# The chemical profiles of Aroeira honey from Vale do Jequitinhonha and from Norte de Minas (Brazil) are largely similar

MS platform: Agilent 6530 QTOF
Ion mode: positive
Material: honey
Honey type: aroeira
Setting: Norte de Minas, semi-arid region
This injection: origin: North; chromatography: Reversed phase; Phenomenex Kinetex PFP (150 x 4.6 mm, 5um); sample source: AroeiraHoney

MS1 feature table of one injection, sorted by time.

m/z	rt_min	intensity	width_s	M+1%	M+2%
255.267	7.53	9.6e2	5	-	-
289.119	7.53	9.4e2	5	-	-
265.024	7.53	1.2e3	44	-	-
150.113	7.53	1.1e3	7	-	-
178.084	7.53	9.4e2	4	-	-
167.036	7.53	9.1e2	4	-	-
358.148	7.54	2.6e3	6	-	-
315.158	7.54	1.9e3	14	-	-
310.131	7.54	1.7e3	4	-	-
127.074	7.54	1.1e3	16	-	-
374.184	7.54	9.4e2	8	-	-
261.042	7.54	9.3e2	4	-	-
190.085	7.54	9.1e2	3	-	-
322.199	7.55	2.4e3	7	-	-
128.950	7.55	1.9e3	8	-	-
140.956	7.56	1.3e3	17	-	-
303.146	7.56	1.1e3	38	-	-
367.099	7.57	3.2e3	4	-	-
373.182	7.57	1.9e3	4	-	-
502.195	7.57	1.5e3	10	-	-
223.065	7.57	9.6e2	18	-	-
201.123	7.57	8.7e2	6	-	-
309.099	7.58	3.5e3	5	-	-
367.101	7.58	3.3e3	7	-	-
165.055	7.58	1.2e3	5	-	-
545.122	7.58	9.6e2	3	-	-
121.099	7.58	9.3e2	6	-	-
137.060	7.58	2.9e3	5	-	-
234.149	7.58	1.6e3	60	-	-
542.181	7.58	1.0e3	8	-	-
110.071	7.59	1.4e3	7	-	-
170.995	7.59	1.3e3	5	-	-
102.943	7.59	1.2e3	7	-	-
109.065	7.59	1.1e3	6	-	-
135.044	7.59	8.9e2	7	-	-
138.068	7.59	8.6e2	5	-	-
190.088	7.60	1.0e3	3	-	-
216.124	7.60	9.7e2	7	-	-
136.075	7.61	2.6e3	4	-	-
502.189	7.61	1.7e3	7	34	-
112.995	7.61	8.8e2	7	-	-
255.267	7.62	1.0e3	4	-	-
325.272	7.62	1.0e3	15	-	-
309.206	7.62	9.5e2	13	-	-
298.095	7.63	1.1e3	4	-	-
202.087	7.63	1.2e3	3	-	-
233.136	7.63	9.2e2	14	-	-
128.953	7.64	2.2e3	4	-	-
136.062	7.65	1.3e3	5	-	-
123.099	7.65	1.3e3	25	-	-
122.968	7.66	1.6e3	41	-	-
398.182	7.66	1.5e3	3	-	-
291.134	7.66	1.5e3	6	-	-
391.285	7.66	1.4e3	46	34	-
144.102	7.66	1.1e3	7	-	-
301.195	7.67	1.3e3	6	-	-
132.101	7.67	8.8e2	5	-	-
153.139	7.68	3.3e3	40	13	-
329.173	7.68	1.7e3	41	-	-
196.097	7.69	1.8e3	9	-	-
334.129	7.69	1.6e3	6	-	-
109.101	7.69	1.4e3	6	-	-
141.000	7.69	1.1e3	5	-	-
281.134	7.69	1.0e3	7	-	-
312.145	7.70	2.8e3	4	-	-
152.903	7.70	1.8e3	22	-	-
402.113	7.70	1.2e3	9	-	-
389.178	7.70	9.7e2	5	-	-
312.143	7.71	2.4e3	13	-	-
128.951	7.71	2.0e3	30	-	-
165.103	7.71	1.7e3	5	-	-
389.183	7.71	1.0e3	5	-	-
414.271	7.71	1.0e3	29	-	-
150.092	7.72	1.2e3	12	-	-
105.070	7.73	2.3e3	8	-	-
238.144	7.73	1.7e3	5	-	-
208.097	7.73	1.2e3	6	-	-
127.037	7.73	1.1e3	5	-	-
141.003	7.73	1.1e3	12	-	-
313.123	7.73	9.1e2	5	-	-
162.092	7.73	8.6e2	9	-	-
365.104	7.74	1.6e3	15	-	-
154.976	7.74	1.0e3	9	-	-
114.949	7.74	9.5e2	4	-	-
162.055	7.74	1.5e3	5	-	-
277.099	7.74	1.3e3	13	-	-
193.929	7.74	1.1e3	3	-	-
273.181	7.74	9.6e2	3	-	-
104.009	7.74	8.6e2	18	-	-
149.060	7.75	2.0e3	4	-	-
162.057	7.75	1.6e3	6	-	-
266.140	7.75	1.3e3	3	-	-
243.942	7.75	1.2e3	16	-	-
255.268	7.75	9.1e2	13	-	-
360.156	7.76	2.0e3	10	-	-
122.054	7.76	1.2e3	10	-	-
219.076	7.76	1.2e3	3	-	-
275.107	7.76	1.0e3	5	-	-
309.098	7.77	2.5e3	6	-	-
315.157	7.77	1.7e3	20	-	-
165.902	7.77	1.0e3	5	-	-
109.104	7.77	9.0e2	4	-	-
207.034	7.77	8.5e2	4	-	-
161.061	7.78	1.5e3	27	-	-
311.138	7.78	1.3e3	12	-	-
216.980	7.78	9.5e2	11	-	-
351.082	7.78	9.3e2	4	-	-
108.080	7.79	1.2e3	4	-	-
320.185	7.79	1.1e3	3	-	-
150.112	7.79	9.7e2	15	-	-
193.932	7.79	8.9e2	7	-	-
247.109	7.80	1.9e3	5	-	-
146.060	7.80	1.5e3	7	-	-
310.126	7.80	1.3e3	13	-	-
367.151	7.82	1.0e3	6	-	-
393.297	7.83	1.3e3	33	-	-
943.995	7.83	9.3e2	19	-	-
123.082	7.84	1.1e3	6	-	-
320.130	7.85	9.5e2	4	-	-
445.797	7.86	1.6e3	76	-	-
382.148	7.86	1.4e3	37	-	-
338.140	7.86	1.0e3	3	-	-
360.158	7.87	1.0e3	4	-	-
152.059	7.87	8.7e2	5	-	-
207.034	7.89	1.1e3	8	-	-
265.026	7.89	1.1e3	12	-	-
131.068	7.89	9.0e2	6	-	-
104.107	7.90	9.6e2	20	-	-
151.032	7.90	1.1e3	9	-	-
122.052	7.90	9.9e2	3	-	-
275.110	7.91	2.3e3	13	-	-
273.184	7.91	9.5e2	12	-	-
289.089	7.93	1.5e3	13	-	-
122.969	7.93	1.2e3	19	-	-
105.035	7.93	1.2e3	5	-	-
175.920	7.93	1.1e3	8	-	-
164.929	7.93	9.1e2	7	-	-
479.167	7.94	1.3e3	4	-	-
338.143	7.94	1.2e3	15	-	-
111.044	7.94	8.9e2	9	-	-
327.137	7.95	2.4e3	5	-	-
231.121	7.95	2.3e3	17	-	-
116.932	7.95	1.6e3	22	-	-
134.893	7.95	1.6e3	11	-	-
365.105	7.96	1.5e3	5	-	-
120.057	7.96	2.6e3	3	-	-
371.168	7.96	1.7e3	4	-	-
359.122	7.96	1.4e3	6	-	-
387.159	7.96	1.3e3	5	-	-
108.057	7.97	3.3e3	4	-	-
218.079	7.97	1.7e3	4	-	-
117.058	7.97	1.5e3	5	-	-
137.964	7.97	1.2e3	9	-	-
285.993	7.97	1.0e3	3	-	-
194.116	7.97	9.7e2	5	-	-
360.106	7.98	2.7e3	6	-	-
234.045	7.98	2.7e3	4	-	-
107.050	7.98	2.6e3	4	-	-
119.048	7.98	1.6e3	5	-	-
280.051	7.98	1.2e3	3	-	-
138.096	7.98	1.0e3	4	-	-
319.129	7.99	3.0e3	18	-	-
149.060	7.99	2.7e3	3	-	-
323.161	7.99	2.2e3	5	-	-
501.157	7.99	2.1e3	3	-	-
310.131	7.99	1.8e3	6	-	-
305.154	7.99	1.1e3	9	-	-
296.145	7.99	9.1e2	5	-	-
175.085	7.99	8.5e2	10	-	-
123.100	8.00	1.4e3	18	-	-
297.238	8.00	1.2e3	4	-	-
320.132	8.00	1.1e3	12	-	-
152.981	8.01	1.3e3	35	-	-
311.139	8.01	9.2e2	5	-	-
382.148	8.01	1.4e3	24	-	-
330.192	8.01	1.2e3	4	-	-
114.066	8.01	1.1e3	6	-	-
302.191	8.01	9.7e2	6	-	-
135.045	8.01	9.7e2	12	-	-
144.082	8.01	9.4e2	7	-	-
143.036	8.01	9.0e2	4	-	-
122.053	8.01	8.8e2	2	-	-
313.173	8.01	8.6e2	6	-	-
254.094	8.02	2.9e3	4	-	-
123.118	8.02	1.1e3	7	-	-
328.140	8.02	1.1e3	8	-	-
387.116	8.02	9.3e2	5	-	-
194.119	8.03	1.2e3	41	-	-
167.034	8.03	9.9e2	13	-	-
120.908	8.03	8.9e2	38	-	-
349.139	8.04	2.4e3	8	33	-
309.098	8.04	2.3e3	7	-	-
228.103	8.04	1.2e3	6	-	-
244.942	8.05	2.1e3	130	-	-
100.933	8.05	1.5e3	37	-	-
201.123	8.05	1.1e3	6	-	-
387.123	8.05	8.8e2	6	-	-
166.962	8.06	8.9e2	6	-	-
303.145	8.07	1.2e3	17	-	-
338.148	8.07	1.1e3	8	-	-
446.798	8.07	9.5e2	12	-	-
469.132	8.07	1.2e3	3	-	-
443.803	8.07	1.1e3	9	-	-
311.135	8.07	1.0e3	5	-	-
347.086	8.07	8.6e2	16	-	-
110.072	8.08	1.3e3	3	-	-
382.145	8.08	1.3e3	5	-	-
238.109	8.08	1.3e3	6	-	-
234.150	8.08	1.2e3	10	-	-
126.948	8.08	1.1e3	14	-	-
358.147	8.08	1.0e3	4	-	-
126.966	8.08	9.7e2	10	-	-
113.060	8.08	9.1e2	17	-	-
151.113	8.08	8.6e2	7	-	-
193.932	8.08	8.6e2	5	-	-
351.080	8.09	1.6e3	39	-	-
219.050	8.09	1.2e3	4	-	-
132.081	8.10	2.5e3	5	-	-
279.160	8.10	1.4e3	18	-	-
310.131	8.10	1.3e3	9	-	-
178.087	8.11	1.8e3	4	-	-
162.113	8.12	1.0e3	4	-	-
132.045	8.12	2.4e3	4	-	-
105.034	8.12	1.0e3	11	-	-
119.051	8.12	8.7e2	6	-	-
365.105	8.13	1.5e3	11	-	-
223.063	8.13	1.1e3	11	-	-
104.051	8.13	9.8e2	10	-	-
204.064	8.14	1.2e3	4	-	-
391.288	8.14	9.8e2	9	-	-
242.092	8.15	1.8e3	4	-	-
511.192	8.15	1.2e3	9	-	-
135.080	8.16	2.6e3	4	-	-
257.093	8.16	2.0e3	5	-	-
127.073	8.16	1.1e3	13	-	-
104.009	8.16	9.8e2	7	-	-
122.054	8.17	1.1e3	19	-	-
320.184	8.17	1.0e3	5	-	-
356.135	8.17	2.0e3	4	-	-
266.138	8.17	1.6e3	5	-	-
124.963	8.17	9.5e2	9	-	-
327.133	8.18	1.6e3	4	-	-
165.055	8.18	1.5e3	6	-	-
310.127	8.18	9.1e2	5	-	-
109.068	8.19	1.2e3	8	-	-
132.101	8.19	1.0e3	18	-	-
223.066	8.19	9.1e2	4	-	-
116.071	8.19	9.1e2	3	-	-
216.979	8.20	1.1e3	30	-	-
105.032	8.20	9.3e2	6	-	-
261.134	8.21	2.0e3	6	-	-
149.057	8.21	1.8e3	4	-	-
186.150	8.21	1.3e3	4	-	-
349.097	8.21	1.2e3	6	-	-
347.084	8.21	8.8e2	6	-	-
371.169	8.22	1.8e3	5	-	-
451.170	8.23	2.2e3	4	-	-
138.966	8.23	1.1e3	8	-	-
223.062	8.23	9.5e2	4	-	-
347.124	8.23	1.8e3	5	-	-
265.023	8.23	1.3e3	11	-	-
140.958	8.23	1.1e3	12	-	-
225.111	8.24	2.1e3	8	-	-
329.173	8.24	1.7e3	32	-	-
227.123	8.24	1.2e3	7	-	-
111.045	8.24	1.1e3	17	-	-
141.002	8.26	1.2e3	27	-	-
275.108	8.26	8.6e2	7	-	-
276.124	8.27	2.6e3	7	-	-
332.118	8.27	1.7e3	8	-	-
321.145	8.28	2.1e3	9	-	-
130.066	8.28	2.0e3	14	-	-
303.136	8.28	3.2e3	5	-	-
146.061	8.28	2.8e3	6	-	-
123.117	8.28	9.3e2	19	-	-
309.124	8.28	9.2e2	20	-	-
135.045	8.29	1.6e3	5	-	-
211.090	8.29	1.3e3	3	-	-
341.270	8.29	9.7e2	5	-	-
331.130	8.30	2.8e3	7	-	-
290.114	8.30	1.2e3	4	-	-
194.119	8.31	1.2e3	5	-	-
174.078	8.31	9.3e2	9	-	-
477.824	8.31	9.2e2	8	-	-
205.098	8.31	8.9e2	6	-	-
230.097	8.32	1.0e3	5	-	-
297.241	8.33	2.2e3	100	-	-
138.964	8.33	1.2e3	8	-	-
355.187	8.33	1.2e3	4	-	-
145.085	8.33	9.4e2	17	-	-
363.116	8.33	9.0e2	24	-	-
258.113	8.33	8.5e2	5	-	-
245.099	8.34	1.8e3	17	-	-
272.183	8.34	1.5e3	5	-	-
259.077	8.34	1.2e3	8	-	-
279.158	8.34	1.0e3	4	-	-
185.109	8.34	9.6e2	18	-	-
152.981	8.36	1.2e3	25	-	-
360.107	8.36	1.2e3	9	-	-
265.025	8.36	1.1e3	12	-	-
272.187	8.36	9.4e2	6	-	-
274.108	8.37	1.2e3	5	-	-
345.145	8.38	3.1e3	5	27	-
365.105	8.38	1.1e3	15	-	-
451.168	8.38	9.1e2	5	-	-
166.958	8.38	8.8e2	4	-	-
158.154	8.39	8.8e2	18	-	-
304.131	8.39	1.6e3	5	-	-
319.134	8.39	1.1e3	4	-	-
259.082	8.39	1.1e3	10	-	-
122.056	8.39	1.0e3	3	-	-
156.077	8.39	9.6e2	5	-	-
233.139	8.40	1.1e3	8	-	-
303.144	8.41	1.1e3	14	-	-
161.061	8.42	1.5e3	25	-	-
355.188	8.43	2.1e3	4	-	-
321.129	8.43	2.1e3	3	-	-
231.123	8.43	1.2e3	5	-	-
279.135	8.43	1.2e3	4	-	-
349.098	8.43	1.2e3	12	-	-
170.997	8.43	1.1e3	24	-	-
283.176	8.44	2.4e3	5	-	-
393.295	8.44	1.2e3	5	-	-
357.100	8.44	1.0e3	6	-	-
347.087	8.44	9.9e2	8	-	-
167.034	8.44	9.2e2	11	-	-
360.104	8.44	8.8e2	7	-	-
318.118	8.44	9.5e2	11	-	-
100.933	8.45	1.6e3	23	-	-
129.103	8.45	1.5e3	37	-	-
499.145	8.45	1.4e3	2	-	-
201.124	8.45	1.1e3	16	-	-
414.270	8.45	1.0e3	38	-	-
509.180	8.45	1.0e3	5	-	-
190.123	8.46	2.9e3	4	-	-
334.107	8.46	1.3e3	10	-	-
273.185	8.46	1.2e3	20	-	-
166.957	8.46	9.8e2	4	-	-
441.804	8.47	1.2e3	10	-	-
507.268	8.47	9.7e2	4	-	-
140.959	8.48	1.1e3	10	-	-
111.092	8.49	9.6e2	2	-	-
116.070	8.49	8.8e2	5	-	-
179.071	8.50	1.3e3	13	-	-
137.061	8.50	1.1e3	9	-	-
223.065	8.50	9.2e2	17	-	-
306.157	8.51	1.2e3	5	-	-
393.298	8.51	1.1e3	32	-	-
121.088	8.51	9.4e2	3	-	-
149.056	8.52	1.8e3	7	-	-
122.969	8.52	1.1e3	8	-	-
325.122	8.52	1.1e3	6	-	-
111.045	8.52	8.9e2	27	-	-
279.159	8.53	1.5e3	9	-	-
141.003	8.54	1.1e3	23	-	-
162.114	8.54	9.0e2	5	-	-
194.119	8.54	8.7e2	7	-	-
102.092	8.54	8.5e2	4	-	-
217.106	8.55	1.4e3	30	-	-
337.141	8.55	9.1e2	5	-	-
161.058	8.55	1.4e3	4	-	-
140.955	8.55	9.9e2	8	-	-
275.048	8.57	1.9e3	7	-	-
116.931	8.57	1.5e3	4	-	-
135.080	8.57	1.2e3	6	-	-
105.071	8.59	1.5e3	4	-	-
365.113	8.59	1.3e3	7	-	-
399.125	8.59	1.1e3	7	-	-
216.123	8.59	9.9e2	10	-	-
161.107	8.60	1.6e3	4	-	-
261.128	8.60	1.4e3	4	-	-
425.140	8.60	1.3e3	4	-	-
297.032	8.60	1.1e3	9	-	-
190.123	8.61	3.3e3	5	-	-
131.071	8.61	2.8e3	5	-	-
275.051	8.61	2.4e3	8	-	-
341.020	8.61	1.5e3	4	-	-
447.134	8.61	1.3e3	4	-	-
349.101	8.61	1.2e3	3	-	-
127.053	8.61	1.0e3	4	-	-
289.118	8.61	3.2e3	5	-	-
116.062	8.61	1.2e3	6	-	-
158.062	8.61	9.6e2	4	-	-
157.077	8.61	9.2e2	7	-	-
103.054	8.61	9.2e2	6	-	-
309.123	8.61	8.7e2	10	-	-
399.131	8.62	1.4e3	6	-	-
465.187	8.62	1.3e3	5	-	-
301.003	8.62	1.1e3	5	-	-
311.141	8.62	1.0e3	13	-	-
126.969	8.63	1.2e3	23	-	-
193.929	8.63	9.0e2	15	-	-
303.148	8.64	1.2e3	4	-	-
121.086	8.64	1.0e3	7	-	-
353.121	8.65	3.4e3	5	-	-
275.047	8.65	2.1e3	4	-	-
244.099	8.65	9.3e2	4	-	-
113.059	8.65	8.8e2	7	-	-
179.073	8.65	8.8e2	3	-	-
127.074	8.66	1.2e3	11	-	-
